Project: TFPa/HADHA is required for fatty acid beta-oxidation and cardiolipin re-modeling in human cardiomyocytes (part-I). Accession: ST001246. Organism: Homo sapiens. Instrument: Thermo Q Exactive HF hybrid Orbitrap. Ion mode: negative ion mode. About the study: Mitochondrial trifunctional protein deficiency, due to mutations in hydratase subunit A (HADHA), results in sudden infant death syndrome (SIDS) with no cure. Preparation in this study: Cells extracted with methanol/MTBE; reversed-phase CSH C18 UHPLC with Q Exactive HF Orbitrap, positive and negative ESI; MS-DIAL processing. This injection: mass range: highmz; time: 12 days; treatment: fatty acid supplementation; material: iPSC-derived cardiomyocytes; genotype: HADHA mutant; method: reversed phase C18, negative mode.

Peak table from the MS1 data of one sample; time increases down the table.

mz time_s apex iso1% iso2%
1395.9287 495 2.1e5 - -
1496.9646 496 6.0e6 - -
1435.9654 496 8.5e5 86 43
1577.9666 496 6.6e5 92 65
1553.9221 496 4.2e5 109 78
1580.9447 496 3.9e5 75 35
1571.9505 496 3.2e5 - -
1443.9319 496 3.0e5 87 -
1563.9493 496 2.6e5 83 -
1371.9329 498 6.1e5 81 42
1523.9875 501 5.9e5 36 -
1499.9951 503 4.4e6 90 44
1397.9488 503 4.3e6 88 39
1419.9314 503 1.2e6 82 -
1521.9786 503 1.1e6 97 -
1474.9829 504 8.4e6 - -
1445.9462 504 4.3e6 89 -
1527.9431 504 4.1e5 95 -
1503.9060 504 2.2e5 96 85
1423.9655 506 2.3e7 86 41
1473.9759 506 1.0e7 - -
1529.9332 506 3.0e5 113 90
1526.0068 507 3.7e5 88 43
1493.9391 507 2.4e5 88 -
1471.9610 508 1.4e7 - -
1554.9666 508 7.8e5 58 -
1547.9461 508 7.0e5 - -
1449.8093 508 6.6e5 - -
1539.9443 508 3.5e5 83 49
1449.7037 508 3.0e5 - -
1470.4615 508 2.9e5 - -
1487.9276 508 2.5e5 - -
1534.9488 508 2.4e5 72 -
1550.9148 508 2.1e5 - -
1468.9526 508 2.9e5 - -
1451.2595 509 2.7e5 133 -
1450.8130 509 5.8e5 - -
1488.9272 509 2.5e5 - -
1449.9801 510 1.3e8 90 43
1472.9643 510 1.3e7 - -
1450.1942 510 9.0e5 90 36
1449.7664 510 8.4e5 79 43
1548.9503 510 6.2e5 37 -
1469.4498 510 4.5e5 - -
1450.2558 510 2.8e5 235 -
1553.9665 510 9.4e5 - -
1549.8948 510 3.5e5 115 -
1481.0102 512 2.4e5 - -
1475.9954 513 2.4e7 92 44
1556.9401 513 3.9e5 - -
1411.9657 513 2.3e5 - -
1497.9767 514 4.7e6 97 -
1579.9810 514 5.1e5 - -
1557.9363 514 3.2e5 56 -
1573.9674 514 2.2e5 93 -
1580.9838 516 4.4e5 67 -
1437.9809 516 5.3e5 90 44
1582.9587 516 3.0e5 72 -
1523.9936 521 1.7e6 91 47
1373.9484 521 5.2e5 75 36
1506.0258 521 2.4e5 22 7
1503.0148 521 5.3e6 - -
1463.9994 521 3.4e5 101 49
1502.0114 522 5.7e6 - -
1399.9645 522 3.8e6 85 37
1504.0190 522 2.6e6 35 -
1421.9471 522 1.1e6 83 -
1529.9466 524 2.7e5 123 -
1505.9223 524 2.2e5 94 76
1425.9810 525 1.5e7 88 41
1447.9622 525 3.4e6 91 -
1529.0278 525 5.6e5 - -
1528.0254 527 6.5e5 - -
1451.9957 527 7.0e7 89 44
1473.9766 527 1.1e7 89 -
1541.9633 527 4.2e5 78 46
1453.2157 527 3.8e5 55 -
1533.9336 527 3.1e5 61 -
1530.0424 527 2.2e5 - -
1536.9701 528 2.5e5 - -
1556.9846 528 9.2e5 54 -
1549.9626 528 4.9e5 97 49
1451.7814 528 4.4e5 - -
1457.0097 529 6.3e5 - -
1537.9748 529 2.2e5 - -
1452.8305 529 2.8e5 49 -
1495.9613 529 2.6e5 115 -
1555.9803 530 1.0e6 - -
1558.9584 530 5.1e5 68 -
1452.2104 530 4.9e5 - -
1531.9366 530 4.3e5 82 -
1452.1677 530 3.1e5 - -
1458.0114 530 2.2e5 45 -
1478.0105 531 2.2e7 90 43
1560.9556 531 2.1e5 - -
1499.9921 532 4.5e6 93 -
1583.9962 533 2.4e5 - -
1504.0262 533 1.9e6 - -
1581.9968 533 4.3e5 96 -
1433.9861 533 2.6e5 104 -
1585.9734 533 2.2e5 - -
1584.9740 534 2.8e5 - -
1460.0017 534 2.5e5 - -
1439.9971 535 2.7e5 94 -
1461.0057 535 2.1e5 - -
1505.0303 541 1.6e6 47 17
1526.0089 541 5.3e5 91 -
1466.0137 541 2.5e5 86 -
1423.9629 542 6.2e5 85 -
1375.9650 542 3.6e5 95 43
1530.0422 542 2.7e5 100 -
1449.9779 545 3.0e6 88 -
1401.9803 545 2.4e6 84 38
1531.9687 545 3.2e5 99 -
1507.9359 545 2.2e5 104 -
1432.0092 545 4.0e5 - -
1454.0118 546 2.2e7 89 43
1427.9971 546 1.1e7 88 42
1475.9929 546 5.6e6 90 67
1557.9969 546 5.8e5 90 57
1533.9538 546 4.0e5 120 95
1551.9811 546 2.4e5 88 65
1497.9737 546 2.2e5 82 -
1543.9802 546 2.1e5 103 56
1560.9720 549 4.2e5 74 -
1484.0415 549 2.7e5 - -
1480.0264 550 6.2e6 88 43
1502.0084 551 1.8e6 93 -
1584.0142 551 2.0e5 89 55
1506.0421 552 7.6e5 89 46
1528.0255 552 2.3e5 91 -
1403.9968 562 3.4e6 85 40
1425.9790 562 1.1e6 88 46
1377.9811 562 2.6e5 86 52
1430.0128 564 3.1e6 86 40
1451.9941 564 1.1e6 86 88
1456.0279 567 3.9e6 89 42
1478.0091 567 1.3e6 90 -
1482.0426 567 9.6e5 - -
1483.0469 569 8.1e5 51 17
1504.0251 569 3.2e5 85 -
1432.0292 585 3.4e5 88 -
1458.0443 585 2.7e5 86 41
1264.0286 715 2.5e5 95 46
1470.1804 718 4.3e5 107 59
1496.1969 718 2.6e5 112 63
1444.1690 718 2.5e5 99 53
1223.9160 722 2.7e5 - -
1262.0121 723 1.2e6 98 47
1222.9140 723 2.8e5 - -
1498.2121 723 2.1e5 106 57
1304.1679 729 1.5e6 104 52
1290.1524 729 6.9e5 101 51
1280.1236 729 6.2e5 110 83
1326.1887 731 3.5e5 109 55
1372.2284 733 6.0e6 109 58
1348.1857 733 2.3e6 103 83
1376.2210 733 4.0e5 44 17
1358.2139 733 2.6e6 108 58
1328.0897 733 7.3e5 - -
1256.0503 733 6.8e5 98 61
1247.9331 733 4.1e5 111 83
1331.0936 733 2.8e5 - -
1442.1771 733 2.4e5 111 81
1486.2256 733 2.2e5 59 -
1484.2230 733 2.2e5 - -
1430.0952 733 2.0e5 - -
1394.2500 734 2.1e5 110 67
1440.2929 736 5.2e6 114 63
1426.2774 736 2.2e6 117 62
1416.2488 736 1.8e6 114 93
1370.1366 736 1.3e6 108 75
1329.0924 736 8.3e5 71 -
1485.2256 736 2.9e5 - -
1431.0983 736 2.7e5 76 49
1552.3025 736 2.3e5 121 -
1406.1065 737 2.2e5 98 92
1554.3060 737 2.0e5 - -
1508.3559 739 1.5e6 121 70
1494.3403 739 6.7e5 116 70
1484.3131 739 4.7e5 121 98
1576.4180 741 2.1e5 124 76
1208.2995 747 5.6e5 89 41
1222.3145 747 6.3e5 93 44
1236.3299 748 2.4e5 92 43
1251.3491 748 4.5e5 47 15
1250.3455 749 4.6e5 - -
1264.3609 749 4.7e5 99 46
1292.3922 750 3.7e5 104 50
1306.4079 752 4.0e5 102 49
1348.4547 753 3.2e5 104 52
1334.4391 753 3.2e5 105 55
1376.4860 755 2.7e5 99 54
1390.5013 755 2.7e5 103 58
1419.5369 757 2.2e5 55 -
1432.5491 757 2.2e5 106 61
